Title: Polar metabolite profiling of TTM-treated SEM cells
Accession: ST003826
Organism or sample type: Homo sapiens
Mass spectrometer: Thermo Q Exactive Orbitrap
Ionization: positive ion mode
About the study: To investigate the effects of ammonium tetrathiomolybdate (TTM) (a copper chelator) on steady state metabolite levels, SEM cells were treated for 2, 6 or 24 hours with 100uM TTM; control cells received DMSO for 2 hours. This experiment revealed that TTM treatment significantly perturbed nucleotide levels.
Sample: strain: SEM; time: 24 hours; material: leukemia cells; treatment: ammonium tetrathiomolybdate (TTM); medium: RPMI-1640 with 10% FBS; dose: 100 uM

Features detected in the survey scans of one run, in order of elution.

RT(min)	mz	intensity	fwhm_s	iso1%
2.23	707.686	1.9e5	49	-
2.23	880.592	1.7e5	15	-
2.23	764.604	1.6e5	17	-
2.23	129.103	1.5e5	21	-
2.23	630.555	1.5e5	12	-
2.23	237.160	1.4e5	19	-
2.23	296.234	1.4e5	17	-
2.23	837.548	1.3e5	14	-
2.23	196.134	1.3e5	16	-
2.23	868.654	1.3e5	10	-
2.23	496.422	1.2e5	10	-
2.25	198.149	2.4e5	60	-
2.27	326.244	1.7e5	20	-
2.27	365.010	1.5e5	10	-
2.27	136.022	1.5e5	22	-
2.27	443.041	1.3e5	14	-
2.27	255.171	1.0e5	9	-
2.29	706.683	3.3e5	62	-
2.29	174.149	2.8e5	17	-
2.29	154.991	2.1e5	53	-
2.29	252.160	1.4e5	13	-
2.29	226.160	1.4e5	57	-
2.29	198.113	1.3e5	46	-
2.29	205.086	1.3e5	21	-
2.29	119.090	1.2e5	5	-
2.29	532.013	1.1e5	13	-
2.29	322.296	1.1e5	19	-
2.29	183.102	9.6e4	10	-
2.30	144.983	1.8e5	100	-
2.30	446.994	1.7e5	14	-
2.30	369.352	1.7e5	45	-
2.30	167.107	1.4e5	45	-
2.30	137.060	1.1e5	34	-
2.32	125.108	2.0e5	52	-
2.32	533.352	1.2e5	29	-
2.34	215.979	2.9e5	15	-
2.34	336.065	2.4e5	17	-
2.34	332.085	2.2e5	15	-
2.34	91.054	2.0e5	10	-
2.34	267.171	1.8e5	49	-
2.34	247.167	1.5e5	24	-
2.34	142.123	1.5e5	8	-
2.34	180.102	1.4e5	60	-
2.34	118.123	1.3e5	27	-
2.34	476.006	1.2e5	9	-
2.34	212.129	1.2e5	6	-
2.34	194.085	1.1e5	30	-
2.34	403.306	1.0e5	23	-
2.34	400.245	9.2e4	7	-
2.36	154.050	8.5e5	16	-
2.36	240.181	5.2e5	14	-
2.36	468.976	2.0e5	56	-
2.36	237.149	1.7e5	21	-
2.36	183.150	1.7e5	46	-
2.36	202.054	1.6e5	15	-
2.36	252.189	1.6e5	30	-
2.36	125.096	1.5e5	15	-
2.36	384.296	1.3e5	28	-
2.36	356.244	1.2e5	9	-
2.36	368.265	1.1e5	23	-
2.38	177.113	2.6e5	16	-
2.40	212.150	3.4e5	17	-
2.40	332.353	1.3e5	19	-
2.40	140.090	1.3e5	8	-
2.40	521.514	1.0e5	7	-
2.42	105.034	1.2e5	7	-
2.44	378.988	1.4e5	22	-
2.44	301.119	1.3e5	16	-
2.46	182.082	5.1e5	21	-
2.46	208.017	2.2e5	15	-
2.46	356.015	1.3e5	9	-
2.48	205.159	1.2e5	14	-
2.48	195.114	1.2e5	20	-
2.48	181.170	1.0e5	8	-
2.50	182.045	3.6e5	17	-
2.50	124.076	3.5e5	41	-
2.50	489.091	2.6e5	27	-
2.50	336.110	1.9e5	22	-
2.50	181.027	1.1e5	8	-
2.50	437.048	1.1e5	8	-
2.52	431.038	4.5e5	23	-
2.52	169.134	4.4e5	21	-
2.52	357.089	2.7e5	23	-
2.52	294.055	2.4e5	22	-
2.52	394.163	2.1e5	22	-
2.52	432.281	1.7e5	12	-
2.52	309.088	1.6e5	12	-
2.52	211.145	1.5e5	35	-
2.52	228.160	1.1e5	8	-
2.54	140.035	8.7e5	16	-
2.54	568.993	2.7e5	20	-
2.54	148.087	2.4e5	23	-
2.54	476.308	1.3e5	7	-
2.54	473.085	1.1e5	9	-
2.54	216.196	8.7e4	9	-
2.56	285.170	1.4e5	20	-
2.56	136.040	1.3e5	27	-
2.56	250.063	1.1e5	12	-
2.57	110.060	5.3e5	31	-
2.57	168.124	4.3e5	17	-
